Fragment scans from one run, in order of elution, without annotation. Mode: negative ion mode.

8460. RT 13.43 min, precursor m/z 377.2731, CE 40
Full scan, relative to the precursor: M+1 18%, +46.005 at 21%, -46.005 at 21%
**tall, 50-100%** 301.7958; 110.6953; 184.9193; 112.7766; 61.6753; 193.7367; 70.2985; 94.3413

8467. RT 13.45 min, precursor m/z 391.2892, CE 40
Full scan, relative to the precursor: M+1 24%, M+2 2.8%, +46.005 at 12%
**tall, 50-100%** 59.0125
**medium, 15-50%** 301.7760
**short, 0-15%** 93.8087; 151.1566; 55.6679; 56.8379

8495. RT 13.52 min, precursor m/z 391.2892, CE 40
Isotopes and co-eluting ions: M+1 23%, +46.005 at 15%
**tall, 50-100%** 59.0126
**short, 0-15%** 301.7794; 274.1078; 329.7764; 357.3554; 111.9381; 266.7771; 117.0293

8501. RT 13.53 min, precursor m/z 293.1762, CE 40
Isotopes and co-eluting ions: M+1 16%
**tall, 50-100%** 221.1541; 193.1586; 236.1052; 293.1759
**medium, 15-50%** 220.1467; 192.1153; 136.0886; 274.8824; 96.9590; 249.1864
**short, 0-15%** 71.0129; 212.2279; 121.9328

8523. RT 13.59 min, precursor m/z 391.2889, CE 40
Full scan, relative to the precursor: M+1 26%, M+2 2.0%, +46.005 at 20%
**tall, 50-100%** 59.0126
**short, 0-15%** 211.8970; 301.7799; 156.8773

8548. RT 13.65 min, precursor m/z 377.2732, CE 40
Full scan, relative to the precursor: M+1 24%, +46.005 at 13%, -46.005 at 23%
**tall, 50-100%** 85.9538; 63.0789; 109.8672; 326.7743; 50.9951; 307.7531

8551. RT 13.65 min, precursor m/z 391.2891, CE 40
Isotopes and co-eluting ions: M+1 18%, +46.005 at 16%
**tall, 50-100%** 59.0125
**short, 0-15%** 301.7994; 389.1501; 193.0699; 363.7478; 205.1441; 133.9583

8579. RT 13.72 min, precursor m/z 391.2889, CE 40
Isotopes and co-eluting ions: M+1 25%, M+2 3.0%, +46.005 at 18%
**tall, 50-100%** 59.0125
**short, 0-15%** 301.7964; 298.7356; 203.1491; 111.9322

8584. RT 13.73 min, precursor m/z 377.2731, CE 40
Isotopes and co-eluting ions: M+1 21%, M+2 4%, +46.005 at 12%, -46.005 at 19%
**tall, 50-100%** 301.7762; 213.6283; 109.2266; 64.4230

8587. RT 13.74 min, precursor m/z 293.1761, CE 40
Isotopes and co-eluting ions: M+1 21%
**tall, 50-100%** 221.1537; 193.1590; 236.1046; 293.1764
**medium, 15-50%** 220.1465; 192.1153; 249.1865; 96.9589; 274.8817; 136.0887
**short, 0-15%** 266.7335

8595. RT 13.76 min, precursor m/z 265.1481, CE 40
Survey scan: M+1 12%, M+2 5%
**tall, 50-100%** 265.1480; 96.9589
**short, 0-15%** 250.0708; 82.7365; 50.7857; 138.4184

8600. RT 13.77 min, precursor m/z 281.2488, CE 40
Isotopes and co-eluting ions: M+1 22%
**tall, 50-100%** 281.2485

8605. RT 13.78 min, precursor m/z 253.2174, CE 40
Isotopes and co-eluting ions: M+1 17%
**tall, 50-100%** 253.2171
**short, 0-15%** 67.9368

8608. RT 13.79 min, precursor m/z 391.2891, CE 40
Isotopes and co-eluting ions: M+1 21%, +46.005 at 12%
**tall, 50-100%** 59.0125
**short, 0-15%** 301.8007; 333.3335; 317.3479; 61.9751; 382.4382; 149.0944; 104.0171; 73.0692

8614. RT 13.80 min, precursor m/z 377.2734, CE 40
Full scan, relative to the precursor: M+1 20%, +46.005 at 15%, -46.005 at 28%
**tall, 50-100%** 301.7828; 297.8965; 234.2294; 225.8212

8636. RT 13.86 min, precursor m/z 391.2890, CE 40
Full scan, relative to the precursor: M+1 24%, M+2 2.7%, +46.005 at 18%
**tall, 50-100%** 59.0124
**short, 0-15%** 301.7760; 358.8559; 374.0204; 107.0419; 54.9226

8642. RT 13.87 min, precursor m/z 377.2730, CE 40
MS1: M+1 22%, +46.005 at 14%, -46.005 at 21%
**tall, 50-100%** 301.8066; 301.7708; 173.2452; 127.8175

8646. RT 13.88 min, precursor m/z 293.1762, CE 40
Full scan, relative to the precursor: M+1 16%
**tall, 50-100%** 221.1544; 293.1775; 236.1043; 193.1585; 220.1463
**medium, 15-50%** 192.1155; 274.8822; 249.1870; 136.0890; 96.9590
**short, 0-15%** 214.8629

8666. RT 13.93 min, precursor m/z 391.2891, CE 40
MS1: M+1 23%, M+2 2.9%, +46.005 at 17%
**tall, 50-100%** 59.0126
**short, 0-15%** 286.1758; 301.7779; 284.9859

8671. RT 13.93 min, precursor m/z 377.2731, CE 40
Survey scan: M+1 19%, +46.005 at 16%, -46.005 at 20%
**tall, 50-100%** 301.7910; 120.5365
**medium, 15-50%** 226.8007; 147.4153; 196.3423; 138.1494; 111.4353

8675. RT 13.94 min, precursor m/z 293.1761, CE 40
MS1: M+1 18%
**tall, 50-100%** 221.1543; 293.1777; 193.1593; 236.1045; 220.1464
**medium, 15-50%** 192.1156; 136.0886; 96.9591; 274.8820; 249.1861
**short, 0-15%** 250.3093

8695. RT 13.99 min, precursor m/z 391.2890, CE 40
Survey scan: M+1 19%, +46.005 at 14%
**tall, 50-100%** 59.0126
**medium, 15-50%** 301.7971
**short, 0-15%** 121.3889; 305.4200; 248.5575; 57.2328

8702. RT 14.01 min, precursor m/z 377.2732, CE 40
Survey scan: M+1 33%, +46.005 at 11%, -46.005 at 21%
**tall, 50-100%** 301.7860; 234.4911; 144.5802; 81.4999; 58.6037; 156.0479; 80.5564
**medium, 15-50%** 66.8066; 123.3421; 53.7600; 82.5693; 69.0139; 64.1106

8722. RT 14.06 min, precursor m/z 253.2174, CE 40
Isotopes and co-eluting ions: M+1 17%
**tall, 50-100%** 253.2173
**short, 0-15%** 184.9555

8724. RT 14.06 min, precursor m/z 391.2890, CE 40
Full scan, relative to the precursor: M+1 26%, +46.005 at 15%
**tall, 50-100%** 59.0125
**medium, 15-50%** 301.7908
**short, 0-15%** 371.3192; 80.9575; 50.9581

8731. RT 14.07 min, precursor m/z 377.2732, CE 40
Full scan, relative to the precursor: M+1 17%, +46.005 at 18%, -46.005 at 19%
**tall, 50-100%** 301.8000; 61.0165; 98.9996; 59.9672; 274.2493; 110.9173

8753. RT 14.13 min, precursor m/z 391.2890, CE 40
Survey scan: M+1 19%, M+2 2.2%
**tall, 50-100%** 59.0125
**short, 0-15%** 301.8037; 110.0594; 216.1620; 115.1014; 262.0097

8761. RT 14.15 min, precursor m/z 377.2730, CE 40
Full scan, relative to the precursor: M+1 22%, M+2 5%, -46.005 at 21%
**tall, 50-100%** 51.5300; 102.6826; 86.7717

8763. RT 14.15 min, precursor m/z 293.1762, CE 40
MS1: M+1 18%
**tall, 50-100%** 221.1547; 193.1591; 236.1062; 293.1768; 220.1466
**medium, 15-50%** 192.1153; 136.0886; 274.8829; 249.1867; 96.9590
**short, 0-15%** 277.9161; 71.0126; 52.9227; 68.8854

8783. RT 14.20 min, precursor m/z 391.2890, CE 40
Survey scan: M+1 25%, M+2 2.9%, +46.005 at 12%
**tall, 50-100%** 59.0125
**short, 0-15%** 301.7786; 301.8166; 82.9946

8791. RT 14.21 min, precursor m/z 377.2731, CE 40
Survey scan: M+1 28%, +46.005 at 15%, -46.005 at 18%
**tall, 50-100%** 301.7925; 197.7495; 288.6302; 234.7857; 72.1981; 226.1387; 51.5056

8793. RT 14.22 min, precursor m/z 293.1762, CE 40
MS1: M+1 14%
**tall, 50-100%** 221.1544; 193.1588; 293.1777; 236.1047; 220.1467
**medium, 15-50%** 192.1151; 249.1856; 136.0885; 96.9589; 274.8800
**short, 0-15%** 146.9704; 128.8782

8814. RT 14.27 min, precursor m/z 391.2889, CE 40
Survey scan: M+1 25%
**tall, 50-100%** 59.0126
**medium, 15-50%** 301.7929
**short, 0-15%** 98.8768; 176.1148; 171.9774; 65.0710; 218.0652

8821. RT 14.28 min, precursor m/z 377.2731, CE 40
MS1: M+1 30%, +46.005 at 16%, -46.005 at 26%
**tall, 50-100%** 301.7917; 243.5013; 91.4094; 75.3320; 103.0762

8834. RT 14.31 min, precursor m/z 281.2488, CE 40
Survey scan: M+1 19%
**tall, 50-100%** 281.2485
**short, 0-15%** 70.3104

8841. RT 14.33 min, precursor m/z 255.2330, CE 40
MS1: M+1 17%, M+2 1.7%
**tall, 50-100%** 255.2329
**short, 0-15%** 154.9463

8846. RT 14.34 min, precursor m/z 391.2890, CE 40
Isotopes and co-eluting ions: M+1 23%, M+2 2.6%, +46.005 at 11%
**tall, 50-100%** 59.0126
**short, 0-15%** 301.7968; 237.6810; 93.3473; 290.7841; 139.4821; 85.6606; 62.3997; 56.7164; 86.5135

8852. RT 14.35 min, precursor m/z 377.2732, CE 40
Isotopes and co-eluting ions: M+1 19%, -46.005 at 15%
**tall, 50-100%** 301.8035; 61.9873; 88.0867
**medium, 15-50%** 64.8867

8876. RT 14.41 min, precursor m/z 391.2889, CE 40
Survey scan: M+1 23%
**tall, 50-100%** 59.0126
**short, 0-15%** 301.8091; 301.7733; 285.0179

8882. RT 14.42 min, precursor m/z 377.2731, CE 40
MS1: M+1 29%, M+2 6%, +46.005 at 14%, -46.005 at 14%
**tall, 50-100%** 301.7948
**medium, 15-50%** 259.1248; 237.8641; 115.1019; 369.3150

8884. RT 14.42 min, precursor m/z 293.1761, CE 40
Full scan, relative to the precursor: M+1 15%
**tall, 50-100%** 221.1541; 193.1589; 293.1769; 220.1453; 236.1049
**medium, 15-50%** 249.1848; 136.0888; 96.9589; 274.8799; 192.1147
**short, 0-15%** 99.0082; 198.2374; 71.9445

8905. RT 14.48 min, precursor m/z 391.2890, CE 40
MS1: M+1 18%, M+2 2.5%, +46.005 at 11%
**tall, 50-100%** 59.0125
**medium, 15-50%** 301.7943
**short, 0-15%** 82.8758; 126.1475; 115.9132

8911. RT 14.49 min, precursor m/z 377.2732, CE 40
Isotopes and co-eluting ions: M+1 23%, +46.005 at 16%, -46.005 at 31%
**tall, 50-100%** 301.8052; 221.4290; 98.4002; 135.6023; 325.4995; 180.7835

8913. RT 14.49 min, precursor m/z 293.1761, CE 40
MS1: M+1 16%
**tall, 50-100%** 221.1542; 236.1054; 293.1774; 193.1587
**medium, 15-50%** 220.1475; 96.9595; 274.8806; 192.1149; 249.1864; 136.0885
**short, 0-15%** 177.0923; 251.8116; 75.9202

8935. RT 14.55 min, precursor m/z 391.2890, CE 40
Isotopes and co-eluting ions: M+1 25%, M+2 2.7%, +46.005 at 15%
**tall, 50-100%** 59.0125
**short, 0-15%** 301.7884; 71.1016; 156.8494; 107.0647

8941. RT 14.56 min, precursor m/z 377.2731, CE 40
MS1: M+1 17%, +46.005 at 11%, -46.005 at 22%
**tall, 50-100%** 301.7933
**medium, 15-50%** 138.0116; 79.6058; 51.7013

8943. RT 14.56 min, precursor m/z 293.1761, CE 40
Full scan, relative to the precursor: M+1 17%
**tall, 50-100%** 221.1543; 193.1592; 293.1771; 236.1044; 220.1471
**medium, 15-50%** 192.1158; 136.0888; 249.1859; 274.8810; 96.9593
**short, 0-15%** 95.0522; 61.9455

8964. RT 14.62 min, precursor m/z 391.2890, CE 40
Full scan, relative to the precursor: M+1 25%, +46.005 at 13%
**tall, 50-100%** 59.0126
**short, 0-15%** 301.8038; 221.8067; 301.7688; 108.9039; 162.8507

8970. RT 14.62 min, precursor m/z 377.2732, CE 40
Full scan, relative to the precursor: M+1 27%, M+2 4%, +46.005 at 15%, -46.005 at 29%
**tall, 50-100%** 301.7863; 94.9995; 268.2977; 67.9854
**medium, 15-50%** 53.8926

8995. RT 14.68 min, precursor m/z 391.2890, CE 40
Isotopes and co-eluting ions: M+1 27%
**tall, 50-100%** 59.0125
**short, 0-15%** 301.7914; 205.7664; 286.3186; 54.0249

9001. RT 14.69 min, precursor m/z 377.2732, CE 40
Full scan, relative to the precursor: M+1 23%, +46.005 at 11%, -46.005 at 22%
**tall, 50-100%** 301.7774; 190.0427; 301.8116; 192.1611; 83.0227

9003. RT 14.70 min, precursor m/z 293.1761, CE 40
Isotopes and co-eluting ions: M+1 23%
**tall, 50-100%** 221.1539; 193.1590; 293.1764; 236.1053
**medium, 15-50%** 220.1474; 249.1870; 136.0888; 274.8806; 192.1147; 96.9589
**short, 0-15%** 143.1175

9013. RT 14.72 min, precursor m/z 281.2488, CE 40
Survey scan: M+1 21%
**tall, 50-100%** 281.2484
**short, 0-15%** 224.0697

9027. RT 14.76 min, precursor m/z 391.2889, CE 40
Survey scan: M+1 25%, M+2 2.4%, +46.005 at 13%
**tall, 50-100%** 59.0125
**short, 0-15%** 170.9622; 124.0129; 265.2356; 78.0316; 127.9273

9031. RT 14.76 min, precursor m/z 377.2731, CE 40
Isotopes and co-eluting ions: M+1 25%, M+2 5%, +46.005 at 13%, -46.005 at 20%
**tall, 50-100%** 301.7887
**medium, 15-50%** 58.7054; 216.0664; 99.7039; 56.5128; 165.5448; 192.3903; 66.6090; 58.6728

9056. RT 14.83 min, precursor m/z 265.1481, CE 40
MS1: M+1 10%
**tall, 50-100%** 96.9588; 265.1479
**short, 0-15%** 61.0732; 54.9294

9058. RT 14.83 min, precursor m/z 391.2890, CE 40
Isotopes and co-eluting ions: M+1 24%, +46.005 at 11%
**tall, 50-100%** 59.0125
**short, 0-15%** 301.7776; 218.2283; 275.2349; 274.8839; 155.9387

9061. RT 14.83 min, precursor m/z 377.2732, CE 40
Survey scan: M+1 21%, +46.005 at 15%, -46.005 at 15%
**tall, 50-100%** 301.7858; 77.6348; 100.3719; 129.7517; 97.8845; 168.0933; 65.7761

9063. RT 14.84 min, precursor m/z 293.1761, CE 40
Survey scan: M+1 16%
**tall, 50-100%** 221.1540; 193.1595; 236.1051; 293.1780
**medium, 15-50%** 220.1471; 249.1875; 136.0890; 192.1152; 274.8820; 96.9590
**short, 0-15%** 117.8694

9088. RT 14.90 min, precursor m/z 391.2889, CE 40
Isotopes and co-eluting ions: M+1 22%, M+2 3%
**tall, 50-100%** 59.0125
**short, 0-15%** 301.7773; 252.7955; 265.7874; 77.0435; 57.9832

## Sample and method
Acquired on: Thermo Q Exactive HF hybrid Orbitrap
Run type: blank
Dataset: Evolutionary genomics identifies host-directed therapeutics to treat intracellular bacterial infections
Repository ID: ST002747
